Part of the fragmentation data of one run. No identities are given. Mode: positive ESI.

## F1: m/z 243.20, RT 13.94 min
132.86 8
154.87 21
177.03 28
198.95 100
225.08 10

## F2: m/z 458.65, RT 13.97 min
176.93 8
198.99 8
221.09 20
229.55 8
243.06 12
251.52 6
265.00 8
406.02 7
428.34 6
450.19 100

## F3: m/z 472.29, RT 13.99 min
154.85 32
199.08 71
221.13 75
243.02 31
264.88 91
426.10 28
428.37 73
450.27 100
454.04 41
463.24 33

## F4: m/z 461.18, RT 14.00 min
143.96 18
165.86 42
188.03 56
210.05 100
232.05 76
254.09 55
276.00 26
417.19 21
439.15 34
452.17 19

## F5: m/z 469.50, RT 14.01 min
210.13 4
218.08 4
232.08 7
240.14 6
276.06 9
284.35 5
439.20 5
447.46 11
460.37 19
461.24 100

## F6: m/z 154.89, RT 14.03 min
108.90 15
113.71 100
126.53 3
137.01 24

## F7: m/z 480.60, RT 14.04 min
176.96 14
199.11 14
221.18 39
229.45 10
243.07 19
265.05 11
428.10 11
450.03 9
458.62 11
472.20 100

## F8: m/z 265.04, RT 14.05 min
88.92 16
132.93 31
177.02 83
199.17 15
207.10 13
219.05 21
221.06 100
224.05 33
229.27 16
247.14 80

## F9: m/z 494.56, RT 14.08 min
177.05 97
199.12 74
221.03 70
243.14 43
376.34 39
397.20 43
459.07 40
472.17 47
476.19 100
485.20 37

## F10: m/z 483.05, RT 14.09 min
165.86 81
188.11 65
210.04 76
222.28 34
232.10 81
254.04 54
276.09 35
461.21 29
465.19 34
473.70 100

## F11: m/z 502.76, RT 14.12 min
177.11 20
199.06 15
221.12 17
229.52 20
243.07 17
397.20 15
450.07 14
458.62 13
484.36 14
494.19 100

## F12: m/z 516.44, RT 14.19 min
177.00 79
199.01 100
221.07 85
243.07 55
308.90 19
470.02 18
472.09 42
486.32 22
494.31 31
498.37 70

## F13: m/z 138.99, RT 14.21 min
68.93 7
78.80 7
80.89 9
92.92 14
94.88 12
96.89 58
97.90 35
110.84 28
120.91 100
138.98 39

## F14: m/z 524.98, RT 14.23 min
176.99 14
221.12 22
251.55 14
265.01 15
309.09 15
480.89 19
503.06 21
506.36 16
507.36 27
516.22 100

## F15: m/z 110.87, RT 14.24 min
55.01 7
67.90 3
68.88 39
82.89 69
89.74 52
90.38 76
92.90 79
98.97 7
101.32 7
110.87 100

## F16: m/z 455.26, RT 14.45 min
249.23 8
265.23 12
267.17 7
283.17 29
373.18 8
391.34 15
401.21 25
409.23 12
419.25 81
437.19 100

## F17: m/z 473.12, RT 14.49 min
265.16 12
283.25 43
285.09 8
301.16 24
391.28 7
401.24 17
409.33 12
419.18 54
437.38 100
455.25 88

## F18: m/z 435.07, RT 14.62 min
224.02 4
225.17 15
269.09 8
287.06 11
317.07 12
343.15 45
360.98 100
417.13 90

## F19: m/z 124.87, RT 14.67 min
78.77 3
80.92 4
82.99 7
96.86 22
106.96 100
124.99 10

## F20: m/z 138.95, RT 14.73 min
80.93 5
82.89 5
92.92 16
94.88 17
96.90 67
97.84 45
109.08 5
110.93 37
120.96 100
139.05 29

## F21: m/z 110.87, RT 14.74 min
54.76 21
66.89 4
68.90 48
82.95 60
89.65 48
90.38 73
92.94 88
99.18 36
110.86 100

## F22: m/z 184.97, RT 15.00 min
90.99 18
120.96 18
130.93 13
139.07 53
143.85 14
156.96 20
158.00 100
166.99 66
168.12 15
185.03 20

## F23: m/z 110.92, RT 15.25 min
54.90 7
68.94 47
82.88 50
90.06 100
92.91 40
99.22 8
110.96 66

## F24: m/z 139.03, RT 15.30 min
80.99 7
82.93 6
92.98 14
94.87 20
96.83 55
97.81 42
110.88 42
120.97 100
126.96 5
138.98 20

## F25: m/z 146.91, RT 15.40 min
105.00 20
105.71 100
118.91 37
126.23 6
128.92 12
146.98 15

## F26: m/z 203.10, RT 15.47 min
67.88 31
84.76 61
90.90 59
135.94 97
144.92 9
156.93 9
160.99 24
174.96 14
184.99 100
187.95 11

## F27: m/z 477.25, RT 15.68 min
225.07 4
269.11 5
317.15 10
343.12 27
359.22 4
361.18 8
385.17 42
403.11 5
459.20 100

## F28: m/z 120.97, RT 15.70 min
78.93 7
90.67 8
92.91 100
100.56 6
102.95 5
104.93 25
120.92 39

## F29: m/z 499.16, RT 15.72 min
311.28 8
339.16 59
353.22 7
365.20 70
381.28 19
383.12 100
407.20 24
425.20 12
481.32 33
499.32 14

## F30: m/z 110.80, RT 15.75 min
66.83 6
68.84 23
81.75 12
82.96 34
89.47 100
90.37 64
92.74 46
98.18 6
99.09 8
110.90 41

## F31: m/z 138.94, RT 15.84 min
78.93 4
80.87 6
92.84 13
94.89 16
96.89 49
97.77 37
110.90 29
118.42 21
121.00 100
139.04 20

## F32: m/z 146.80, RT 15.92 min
105.01 14
105.80 100
118.86 43
126.09 5
128.81 10
146.89 9

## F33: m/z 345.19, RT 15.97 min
144.82 10
145.95 7
176.94 93
177.92 100
284.24 44
327.18 4

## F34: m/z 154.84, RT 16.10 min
94.88 5
96.93 4
108.92 20
110.92 10
113.84 100
126.86 4
137.00 25

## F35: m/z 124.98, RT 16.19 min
68.84 4
78.93 4
80.80 9
82.88 10
96.93 43
106.88 100
124.88 9

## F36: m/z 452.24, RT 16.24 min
138.89 10
141.97 18
155.00 29
210.98 14
266.31 18
278.17 11
293.21 34
392.49 14
394.35 11
434.32 100

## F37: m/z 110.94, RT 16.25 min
54.76 5
68.79 40
82.89 35
90.05 100
90.80 5
92.88 35
99.15 19
110.90 45

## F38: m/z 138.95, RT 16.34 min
92.87 12
94.87 22
96.93 59
97.82 33
110.91 35
120.88 100
138.98 17

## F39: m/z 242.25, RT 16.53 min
99.88 6
129.99 10
141.97 58
184.07 37
186.09 100
201.02 5
224.11 6
242.22 17

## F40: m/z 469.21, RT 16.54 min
235.15 7
263.17 100
281.08 19
291.06 3
299.14 3
303.23 4
397.34 11
415.37 25
433.24 16
451.17 26

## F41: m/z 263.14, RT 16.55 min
170.96 10
194.06 19
203.08 16
206.94 12
221.02 27
229.99 15
234.08 10
235.10 56
245.10 100
248.06 53

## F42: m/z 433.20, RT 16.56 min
235.22 4
263.14 100
281.19 7
397.17 12
415.15 18

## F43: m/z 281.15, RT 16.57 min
180.91 11
195.03 10
196.13 33
220.97 11
235.05 14
245.04 9
247.89 12
253.26 10
263.05 100
265.05 9

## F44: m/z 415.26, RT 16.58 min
230.10 8
245.06 100
263.12 10
369.22 6
379.25 5
397.20 26
406.25 3

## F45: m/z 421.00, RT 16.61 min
221.09 14
247.19 10
263.11 14
264.97 8
267.13 9
363.11 18
375.15 11
385.26 22
393.31 10
403.25 100

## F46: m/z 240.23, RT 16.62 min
82.97 26
94.96 85
108.99 79
123.04 19
183.02 100
198.97 36
211.92 18
222.16 55
231.00 25
240.24 58

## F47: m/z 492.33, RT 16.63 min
307.28 5
325.09 59
337.17 15
355.16 6
462.13 100
474.31 10

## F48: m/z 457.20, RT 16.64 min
173.01 6
261.20 3
267.01 5
293.16 8
307.24 5
375.16 6
385.33 8
403.35 38
421.36 100
439.29 69

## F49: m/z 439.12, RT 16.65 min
267.19 4
281.11 4
293.17 4
295.19 4
311.21 10
381.36 4
385.32 4
393.32 7
403.21 22
421.33 100

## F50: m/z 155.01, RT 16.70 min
84.96 3
94.88 9
96.92 4
108.97 27
110.92 12
113.02 14
113.76 100
126.96 6
136.89 49

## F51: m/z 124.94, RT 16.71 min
68.89 6
80.86 5
82.86 10
96.86 38
106.87 100
124.92 17

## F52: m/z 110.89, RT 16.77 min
68.81 21
80.82 3
82.88 35
90.08 100
92.81 25
99.32 15
110.95 28

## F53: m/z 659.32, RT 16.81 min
225.04 3
317.19 15
448.44 3
523.34 5
541.30 31
549.27 12
567.30 100
623.21 3
641.28 94

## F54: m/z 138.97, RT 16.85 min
78.95 5
80.90 4
92.88 11
94.98 12
96.84 34
97.75 23
110.81 17
118.47 4
121.00 100
139.05 17

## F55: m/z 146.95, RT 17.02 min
90.83 5
104.79 12
105.77 100
118.98 47
125.49 4
126.19 5
128.90 14
146.87 12

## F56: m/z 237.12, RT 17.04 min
122.97 34
136.95 10
138.85 11
177.06 20
178.97 35
181.06 10
191.05 29
195.78 75
209.08 12
218.99 100

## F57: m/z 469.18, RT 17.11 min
237.02 7
263.19 100
265.25 17
281.15 12
283.35 7
397.23 10
409.44 10
415.27 14
433.25 21
451.19 67

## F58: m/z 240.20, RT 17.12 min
80.87 18
82.90 16
84.95 9
94.87 67
96.92 9
108.95 100
122.93 21
164.96 14
183.03 89
240.16 75

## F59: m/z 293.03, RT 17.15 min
174.99 8
179.14 10
233.16 13
235.12 100
247.09 12
249.12 9
257.17 24
265.14 11
274.25 11
275.24 51

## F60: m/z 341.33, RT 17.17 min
192.91 8
208.96 10
225.15 30
267.16 19
280.15 36
281.06 12
285.28 11
295.05 13
313.22 8
323.07 100

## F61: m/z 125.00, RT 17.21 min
68.86 5
80.92 11
82.94 18
96.89 58
106.92 100
124.99 18

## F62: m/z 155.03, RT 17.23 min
94.91 9
96.88 4
108.92 25
110.89 11
113.67 100
122.85 3
126.86 5
133.96 4
136.99 47

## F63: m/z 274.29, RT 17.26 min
87.89 8
102.00 11
105.91 9
220.00 7
230.15 7
233.08 7
238.17 10
256.25 100
257.25 5
274.13 6

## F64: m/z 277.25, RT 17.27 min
134.98 13
148.99 18
163.04 10
174.86 12
217.17 10
221.08 12
231.16 10
235.05 100
241.19 16
259.18 54

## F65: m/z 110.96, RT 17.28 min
54.86 4
68.84 21
82.92 22
90.11 100
92.92 16
98.65 9
99.37 11
110.95 26

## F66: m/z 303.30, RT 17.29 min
240.23 12
241.16 29
242.21 100
285.22 4

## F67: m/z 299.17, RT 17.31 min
98.86 25
238.17 42
239.16 14
240.99 15
253.18 28
254.23 31
257.46 16
263.07 21
268.24 22
281.15 100

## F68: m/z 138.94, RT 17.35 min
80.94 6
82.97 5
92.97 10
94.81 22
96.30 5
97.04 43
97.78 31
110.86 32
120.92 100
139.01 20

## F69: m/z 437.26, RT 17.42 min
171.06 40
197.06 18
223.04 29
251.14 21
265.18 100
307.26 14
373.27 14
383.22 12
401.22 30
419.24 89

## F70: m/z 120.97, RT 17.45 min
78.77 8
92.92 100
103.05 4
104.89 27
120.98 66

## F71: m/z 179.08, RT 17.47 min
94.95 5
118.87 5
120.93 12
122.97 8
133.03 9
136.94 100
137.93 14
150.94 16
160.90 54
179.08 6

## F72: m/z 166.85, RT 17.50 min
106.96 29
108.91 33
110.91 25
120.94 45
122.92 26
124.94 39
125.90 26
138.46 16
139.07 39
148.98 100

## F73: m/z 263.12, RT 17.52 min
170.96 11
194.08 19
194.95 10
219.05 11
221.07 29
230.03 16
234.26 14
235.08 45
245.00 100
248.09 56

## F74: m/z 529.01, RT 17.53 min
263.09 100
281.25 24
397.30 39
415.14 20
451.17 20
468.45 14
469.28 54
493.46 15
510.30 31
511.23 18

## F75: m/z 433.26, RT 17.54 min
235.15 4
263.09 100
281.15 7
397.20 11
415.13 28

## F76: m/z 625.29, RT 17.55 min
293.02 5
299.16 5
307.05 10
325.08 63
351.04 18
462.18 100
488.12 35

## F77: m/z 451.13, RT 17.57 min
235.22 4
263.09 100
279.10 5
281.09 38
299.21 28
369.26 5
391.07 4
397.26 11
415.25 19
433.19 52

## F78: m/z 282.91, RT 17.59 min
197.07 28
208.98 23
223.09 21
225.13 28
239.04 18
240.19 97
241.17 21
254.37 54
264.13 79
265.19 100

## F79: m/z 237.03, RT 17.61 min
122.83 22
177.13 26
178.93 52
191.03 31
195.24 49
195.91 64
201.05 18
209.07 19
219.08 100
222.22 35

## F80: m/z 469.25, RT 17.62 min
235.17 6
261.03 4
263.09 100
279.05 4
281.20 23
303.13 4
397.26 14
415.24 33
433.16 18
451.26 54

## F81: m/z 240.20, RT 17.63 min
80.95 15
82.88 14
94.90 75
109.02 87
122.96 15
165.18 12
183.01 100
198.99 10
222.10 19
240.15 50

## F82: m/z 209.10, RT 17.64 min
124.93 25
134.96 18
148.99 15
151.05 20
152.99 100
162.99 14
167.06 36
167.92 16
181.06 38
191.09 59

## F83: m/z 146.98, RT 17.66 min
104.79 13
105.74 100
118.91 38
128.96 9
146.86 9

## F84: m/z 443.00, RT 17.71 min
255.21 54
283.22 32
313.28 25
325.23 25
397.13 24
402.16 36
406.20 43
407.21 29
424.41 24
425.11 100

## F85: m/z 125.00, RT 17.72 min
68.85 8
78.94 3
80.86 7
82.87 11
96.92 66
106.87 100
124.96 17

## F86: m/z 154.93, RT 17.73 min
84.83 3
94.91 15
98.88 5
108.97 33
110.90 9
112.84 8
113.78 100
126.91 4
137.00 45

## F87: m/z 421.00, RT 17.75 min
223.23 9
266.19 16
345.04 10
361.14 9
363.18 27
375.43 18
385.35 33
393.30 9
402.36 27
403.24 100

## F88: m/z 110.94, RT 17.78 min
68.92 17
82.92 16
90.10 100
92.84 14
99.29 8
110.78 22

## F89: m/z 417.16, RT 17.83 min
221.10 7
245.14 26
263.17 87
287.10 7
289.10 21
291.22 12
371.25 22
381.20 12
389.20 8
399.16 100

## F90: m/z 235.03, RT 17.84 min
122.92 9
175.02 18
176.92 20
179.11 85
189.08 16
191.08 11
192.99 14
193.97 13
207.07 12
217.11 100

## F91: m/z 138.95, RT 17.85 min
80.90 6
82.88 4
92.97 9
94.78 13
96.92 54
97.86 23
110.93 30
120.91 100
138.87 44

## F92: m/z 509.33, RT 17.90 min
231.12 23
355.25 15
357.22 78
447.20 13
449.34 9
451.28 13
473.28 18
481.37 17
491.22 100
509.47 11

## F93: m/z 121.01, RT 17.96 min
78.85 7
92.84 100
104.94 42
120.92 50

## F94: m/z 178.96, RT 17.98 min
108.96 6
118.96 9
120.88 22
123.04 10
132.94 5
136.93 100
137.91 15
151.02 9
160.95 69
179.10 5

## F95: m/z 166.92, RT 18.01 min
95.01 8
107.01 26
108.90 21
110.93 20
120.98 33
122.96 34
124.90 34
125.84 17
138.96 36
148.98 100

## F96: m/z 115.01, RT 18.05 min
56.85 10
68.84 14
72.96 7
94.10 48
96.86 100

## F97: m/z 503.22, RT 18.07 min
175.05 5
281.11 10
295.21 25
313.10 73
331.13 100
417.19 10
435.26 9
449.36 7
467.34 14
485.20 10

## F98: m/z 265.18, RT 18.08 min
170.90 100
182.95 48
195.00 14
205.11 16
207.02 21
209.08 34
223.02 23
223.96 9
237.14 17
247.09 46

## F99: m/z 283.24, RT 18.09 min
122.86 7
197.03 7
209.10 9
223.04 6
225.09 7
237.07 17
239.09 14
241.03 10
247.19 12
265.10 100

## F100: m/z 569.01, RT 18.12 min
353.22 55
436.16 42
439.18 45
477.16 52
481.06 69
509.24 91
515.24 57
533.14 100
550.40 50
551.25 100

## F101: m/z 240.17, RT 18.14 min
80.94 18
82.93 29
94.83 82
108.92 94
122.91 26
164.94 12
183.03 100
212.11 15
221.98 65
240.14 56

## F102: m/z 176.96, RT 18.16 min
106.89 7
118.95 11
120.99 16
130.91 3
133.09 7
134.91 33
135.81 4
144.91 3
149.08 35
158.96 100

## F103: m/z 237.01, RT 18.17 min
149.03 15
177.06 25
178.94 61
191.11 18
195.01 23
196.00 75
201.11 16
209.00 24
219.10 100
222.10 16

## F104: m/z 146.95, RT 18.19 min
105.04 19
105.76 100
118.86 44
125.98 3
128.94 7
146.97 10

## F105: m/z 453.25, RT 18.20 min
183.13 4
265.18 41
267.18 5
283.18 62
289.32 5
371.19 11
393.25 5
399.28 24
417.21 53
435.19 100

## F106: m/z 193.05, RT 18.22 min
108.83 22
120.86 11
132.93 14
134.91 26
137.08 13
146.95 17
150.91 63
151.87 13
165.02 15
174.92 100

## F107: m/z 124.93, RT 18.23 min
68.85 7
80.87 8
82.87 16
96.87 67
106.96 100
124.97 20

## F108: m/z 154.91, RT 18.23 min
84.80 3
94.83 14
96.82 6
98.97 5
108.91 46
110.79 10
113.04 17
113.76 100
126.92 12
136.99 57

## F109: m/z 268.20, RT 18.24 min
80.87 7
95.00 14
108.88 10
210.01 9
222.05 7
225.01 10
226.96 100
245.02 13
250.03 29
268.23 12

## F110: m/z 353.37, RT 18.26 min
195.10 24
223.02 14
225.14 11
279.11 14
292.96 20
295.15 32
307.23 18
312.09 11
317.14 25
335.20 100

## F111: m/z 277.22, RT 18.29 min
135.09 12
146.96 10
163.05 10
176.98 10
206.96 10
221.04 12
231.03 14
235.12 100
241.11 27
259.24 56

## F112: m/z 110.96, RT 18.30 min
54.86 6
68.84 22
82.93 21
90.13 100
90.86 3
92.90 17
98.66 5
99.38 6
110.91 26

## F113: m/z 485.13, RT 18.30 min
277.26 25
279.13 23
297.27 18
353.08 19
369.60 19
395.28 27
413.29 78
431.33 47
449.33 32
467.31 100

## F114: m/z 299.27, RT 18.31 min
99.01 10
185.04 8
238.16 13
253.25 12
254.23 17
258.05 6
263.19 7
268.20 100
280.94 34
282.31 20

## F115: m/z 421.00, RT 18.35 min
132.96 24
221.00 24
243.15 25
278.12 23
319.18 22
361.25 40
363.34 46
385.31 37
402.66 50
403.28 100

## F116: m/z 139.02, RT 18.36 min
80.89 4
92.88 6
94.92 10
96.87 58
97.78 17
110.94 17
120.99 100
138.94 45

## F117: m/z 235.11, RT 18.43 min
122.89 13
174.98 17
177.04 25
178.94 86
189.08 12
191.04 15
193.14 20
193.98 16
207.10 13
217.13 100

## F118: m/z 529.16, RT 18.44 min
263.10 28
265.11 100
283.18 31
301.11 13
397.35 17
399.25 12
415.34 29
451.19 20
469.23 16
511.04 43

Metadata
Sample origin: Withania somnifera
Mass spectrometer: LTQ XL
Material: root extract
Study: Analysis of botanicals and botanical supplements by LC-MS/MS-based molecular networking: approaches for annotating plant metabolites and authentication
Repository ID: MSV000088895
